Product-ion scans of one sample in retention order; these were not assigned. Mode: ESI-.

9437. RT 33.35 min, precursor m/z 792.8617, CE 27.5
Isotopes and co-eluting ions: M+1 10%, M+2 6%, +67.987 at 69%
m/z	RelativeIntensity
91.9773	100
112.9871	95
248.9599	63
178.9052	43
212.2217	41
180.9742	40

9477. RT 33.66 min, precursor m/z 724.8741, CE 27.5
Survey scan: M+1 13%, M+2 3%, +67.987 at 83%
m/z	RelativeIntensity
91.9744	100
112.9869	48
471.7551	30
370.4381	28
466.0446	25
65.9556	21

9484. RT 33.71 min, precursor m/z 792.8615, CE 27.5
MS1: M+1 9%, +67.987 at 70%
m/z	RelativeIntensity
91.9764	100
248.9626	61
112.9874	58
484.7860	36
223.1715	36
465.9065	34
547.3461	32
575.3760	32
297.8428	32
175.8756	30

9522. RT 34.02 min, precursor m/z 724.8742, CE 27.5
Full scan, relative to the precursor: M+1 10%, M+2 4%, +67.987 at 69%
m/z	RelativeIntensity
91.9746	100
112.9872	37
537.2933	28
574.1724	27
161.1470	27
291.9926	24
53.0305	19
72.0575	17

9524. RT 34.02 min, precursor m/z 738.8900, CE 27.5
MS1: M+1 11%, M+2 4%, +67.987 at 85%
m/z	RelativeIntensity
91.9780	100
112.9869	62
91.9720	54
267.9726	40
64.9461	33
74.9768	32

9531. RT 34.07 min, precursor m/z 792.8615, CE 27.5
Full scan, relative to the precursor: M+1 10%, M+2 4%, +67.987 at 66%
m/z	RelativeIntensity
91.9744	100
248.9606	88
112.9869	77
408.8279	44
367.8948	35
90.8992	27
72.0229	25

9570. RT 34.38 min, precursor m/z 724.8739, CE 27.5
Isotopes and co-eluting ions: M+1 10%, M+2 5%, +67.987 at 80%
m/z	RelativeIntensity
91.9746	100
112.9875	42
82.8971	21
288.8420	20

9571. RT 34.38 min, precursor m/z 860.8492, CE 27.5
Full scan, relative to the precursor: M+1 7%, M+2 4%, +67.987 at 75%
m/z	RelativeIntensity
91.9769	100
248.9609	72
316.9485	40
112.9873	39
180.9740	31

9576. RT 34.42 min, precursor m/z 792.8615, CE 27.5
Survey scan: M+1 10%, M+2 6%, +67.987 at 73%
m/z	RelativeIntensity
248.9611	100
91.9776	67
91.9727	61
180.9749	49
339.1386	45
169.2199	41
149.8790	40
641.4568	40
392.9534	39

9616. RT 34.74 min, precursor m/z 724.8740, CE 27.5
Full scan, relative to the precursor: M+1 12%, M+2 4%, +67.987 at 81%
m/z	RelativeIntensity
112.9875	100
91.9730	95
180.9747	74
281.6922	61
412.1892	57
514.8589	54
138.1098	47

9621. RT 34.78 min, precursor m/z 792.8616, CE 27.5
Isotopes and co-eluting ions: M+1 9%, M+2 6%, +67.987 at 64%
m/z	RelativeIntensity
112.9871	100
248.9607	84
91.9777	66
555.0644	38
224.0103	36
422.7885	36
299.7273	36
198.1090	33

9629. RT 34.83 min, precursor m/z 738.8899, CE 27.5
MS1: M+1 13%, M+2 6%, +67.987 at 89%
m/z	RelativeIntensity
91.9759	100
112.9872	58
661.9059	52
293.9217	42
548.9137	41
538.1572	37
180.8385	34
67.0257	29

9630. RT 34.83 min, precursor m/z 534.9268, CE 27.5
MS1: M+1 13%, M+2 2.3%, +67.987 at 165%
m/z	RelativeIntensity
91.9748	100
161.2974	37
148.5164	33
101.3613	32
64.3609	32
139.4112	32
208.8369	32
203.2385	31
75.8282	30
146.4077	30

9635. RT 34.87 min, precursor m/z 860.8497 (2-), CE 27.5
m/z	RelativeIntensity
248.9613	100
316.9477	88
1520.0536	29
680.0223	27
384.9335	26
180.9742	22
171.7223	20
214.8835	20
181.3576	17
169.6936	17

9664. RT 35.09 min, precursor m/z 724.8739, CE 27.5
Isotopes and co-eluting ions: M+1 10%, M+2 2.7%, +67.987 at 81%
m/z	RelativeIntensity
91.9768	100
112.9875	49
248.9617	37
527.6362	36
412.2777	33
172.8328	33
596.2305	30
208.0154	30
170.1322	29
198.9491	28

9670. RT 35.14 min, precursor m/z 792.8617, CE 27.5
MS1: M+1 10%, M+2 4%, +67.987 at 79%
m/z	RelativeIntensity
112.9872	100
248.9599	96
91.9739	90
179.9969	48
672.7799	47
502.0884	43
316.9486	42
89.0020	39
139.8737	37
71.0389	33

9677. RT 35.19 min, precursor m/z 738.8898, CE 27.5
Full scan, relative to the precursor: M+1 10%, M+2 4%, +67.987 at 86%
m/z	RelativeIntensity
91.9773	100
248.9624	48
112.9869	48
181.8976	44
421.5148	42
365.3543	40
246.0645	39
59.0365	31

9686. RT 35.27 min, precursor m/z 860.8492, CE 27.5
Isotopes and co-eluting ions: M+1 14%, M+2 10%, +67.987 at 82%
m/z	RelativeIntensity
91.9747	100
248.9605	58
112.9869	41
316.9469	34
818.5630	28
553.8683	25
685.8534	24
388.8034	21

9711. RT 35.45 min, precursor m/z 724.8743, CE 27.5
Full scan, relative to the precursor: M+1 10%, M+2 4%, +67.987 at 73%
m/z	RelativeIntensity
91.9760	100
112.9869	54
248.9614	49
470.5345	39
81.9480	29
180.9747	28
283.2238	28
72.9062	26
303.9917	25

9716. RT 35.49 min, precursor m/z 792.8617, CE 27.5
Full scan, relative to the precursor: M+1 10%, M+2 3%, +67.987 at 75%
m/z	RelativeIntensity
248.9615	100
112.9871	73
91.9738	62
91.9789	42
335.7675	38
501.5626	38
336.6718	37
161.9470	32
122.1282	28

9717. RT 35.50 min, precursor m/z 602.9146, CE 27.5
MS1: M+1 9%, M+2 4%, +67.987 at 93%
m/z	RelativeIntensity
91.9734	100
112.9874	91
91.9786	72
248.9605	45
90.0040	39
122.9153	35

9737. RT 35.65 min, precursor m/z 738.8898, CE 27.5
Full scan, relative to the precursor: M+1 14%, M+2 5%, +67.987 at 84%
m/z	RelativeIntensity
91.9757	100
516.1998	27
570.3693	24
187.0480	24
56.9448	18

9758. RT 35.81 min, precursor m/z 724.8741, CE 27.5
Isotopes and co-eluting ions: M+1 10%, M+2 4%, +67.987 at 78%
m/z	RelativeIntensity
91.9732	100
248.9603	96
112.9873	72
673.0013	50
458.4690	48
650.7233	46
355.9083	42
75.0169	35

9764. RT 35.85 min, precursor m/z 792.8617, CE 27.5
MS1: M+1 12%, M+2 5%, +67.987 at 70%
m/z	RelativeIntensity
248.9608	100
91.9770	69
112.9873	46
438.0601	30
381.0905	27
316.9486	25
219.1999	25
191.1567	24
279.1831	24
162.2073	23

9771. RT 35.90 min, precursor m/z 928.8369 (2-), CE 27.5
m/z	RelativeIntensity
248.9610	100
316.9477	66
384.9342	28
722.5682	20
633.9394	18
452.9231	18
213.9043	17
180.9733	17
198.0514	16
132.3868	11

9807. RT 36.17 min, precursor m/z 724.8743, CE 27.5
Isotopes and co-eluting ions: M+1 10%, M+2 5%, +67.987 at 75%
m/z	RelativeIntensity
112.9876	100
91.9723	97
91.9784	70
578.5903	53
500.8805	51
629.1995	45
349.2485	44
83.0322	41
108.9673	40

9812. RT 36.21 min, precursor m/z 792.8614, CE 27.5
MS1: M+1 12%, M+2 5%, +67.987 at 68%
m/z	RelativeIntensity
91.9773	100
112.9868	84
91.9719	84
248.9592	72
575.9292	60
275.3321	50
412.0170	43
69.0391	41
59.9687	39

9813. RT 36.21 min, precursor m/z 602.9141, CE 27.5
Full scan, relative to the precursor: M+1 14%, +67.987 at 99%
m/z	RelativeIntensity
91.9745	100
112.9869	39
563.4928	37
137.9082	37
308.2645	35
117.1515	34
526.0293	33
51.0233	28

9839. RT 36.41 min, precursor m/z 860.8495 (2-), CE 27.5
m/z	RelativeIntensity
248.9607	100
316.9476	67
1064.7727	27
1519.1522	26
180.9743	26
384.9323	24
477.8348	24
561.1503	23
482.7513	21
421.9898	20

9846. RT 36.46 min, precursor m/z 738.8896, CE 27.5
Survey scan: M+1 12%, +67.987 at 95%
m/z	RelativeIntensity
91.9730	100
91.9785	61
448.4830	36
620.2561	33

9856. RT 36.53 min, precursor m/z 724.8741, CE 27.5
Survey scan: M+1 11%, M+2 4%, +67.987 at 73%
m/z	RelativeIntensity
248.9614	100
91.9733	100
112.9873	81
572.1334	60
152.8624	51
319.8842	50
230.9966	45
253.8099	44
286.9564	43
221.8024	41

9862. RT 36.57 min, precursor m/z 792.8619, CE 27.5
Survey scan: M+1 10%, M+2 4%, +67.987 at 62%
m/z	RelativeIntensity
248.9605	100
112.9870	97
91.9745	86
381.4240	40

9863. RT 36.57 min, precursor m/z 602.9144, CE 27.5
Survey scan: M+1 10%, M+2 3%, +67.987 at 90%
m/z	RelativeIntensity
91.9737	100
112.9869	98
91.9784	55
180.9733	50
340.4082	49
250.1882	47
388.1086	46
71.0708	43
99.0784	43

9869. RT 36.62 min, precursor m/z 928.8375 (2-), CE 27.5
m/z	RelativeIntensity
248.9612	100
316.9496	98
384.9350	31
937.0685	30
750.4624	25
422.3250	25
293.6220	19
210.0824	19
283.1088	18
242.5376	17

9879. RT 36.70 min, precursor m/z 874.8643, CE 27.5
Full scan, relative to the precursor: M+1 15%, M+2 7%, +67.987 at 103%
m/z	RelativeIntensity
91.9768	100
248.9610	72
112.9873	58
316.9487	33
180.9748	33
106.0900	20
74.0126	18

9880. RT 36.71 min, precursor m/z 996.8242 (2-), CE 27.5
m/z	RelativeIntensity
316.9484	100
248.9609	94
384.9352	47
452.9229	37
520.9124	17
588.9014	16
180.9737	12
883.1669	9
808.5405	8
686.7106	7

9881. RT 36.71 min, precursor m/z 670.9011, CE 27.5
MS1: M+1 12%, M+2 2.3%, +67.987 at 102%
m/z	RelativeIntensity
91.9724	100
91.9783	71
112.9870	45
439.3989	42
518.8948	40
50.9071	32

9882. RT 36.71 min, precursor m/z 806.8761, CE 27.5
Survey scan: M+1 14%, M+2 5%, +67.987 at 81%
m/z	RelativeIntensity
91.9768	100
248.9600	43
112.9872	42
180.9738	24
199.2324	19

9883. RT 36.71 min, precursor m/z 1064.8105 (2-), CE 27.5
m/z	RelativeIntensity
316.9480	100
248.9603	93
384.9353	65
452.9215	42
180.9740	26
520.9130	24
588.8942	12
656.8809	11
964.9258	11
474.7354	10

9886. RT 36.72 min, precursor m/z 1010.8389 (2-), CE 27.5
m/z	RelativeIntensity
248.9610	100
316.9482	84
384.9345	46
452.9231	37
330.9632	27
262.9765	25
180.9741	18
398.9513	16
1775.4858	15
520.9197	15

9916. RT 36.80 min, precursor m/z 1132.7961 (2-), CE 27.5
m/z	RelativeIntensity
248.9613	100
316.9471	88
2214.2839	74
1879.7786	72
384.9371	69
313.7606	46
359.7823	44
215.9675	36

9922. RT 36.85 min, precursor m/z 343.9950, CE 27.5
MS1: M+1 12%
m/z	RelativeIntensity
300.0053	100
343.9960	75
256.0162	41
91.9766	23
178.8907	22
250.9579	21

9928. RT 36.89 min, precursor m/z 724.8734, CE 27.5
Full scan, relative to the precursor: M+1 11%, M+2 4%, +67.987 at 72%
m/z	RelativeIntensity
91.9783	100
91.9723	97
112.9875	79
84.8826	52
146.9059	50
61.9083	41

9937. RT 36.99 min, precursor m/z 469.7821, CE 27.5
m/z	RelativeIntensity
91.9733	100
91.9780	77
347.4083	74
155.7947	66
82.1938	56
99.8331	54
66.4892	50

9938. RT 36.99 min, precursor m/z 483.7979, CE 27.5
m/z	RelativeIntensity
91.9766	100
413.4729	49
297.1786	48
72.9971	48

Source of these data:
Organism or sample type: Mus musculus
Instrument: Thermo Q Exactive Orbitrap
Study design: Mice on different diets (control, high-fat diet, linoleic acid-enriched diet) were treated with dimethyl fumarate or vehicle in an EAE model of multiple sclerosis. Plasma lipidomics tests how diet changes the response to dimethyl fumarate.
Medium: high-fat diet
Treatment: vehicle
Material: blood plasma
Run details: diet: HFD; chromatography: Reversed phase; Thermo Acclaim C30 (150 x 2.1mm,3um)
Project: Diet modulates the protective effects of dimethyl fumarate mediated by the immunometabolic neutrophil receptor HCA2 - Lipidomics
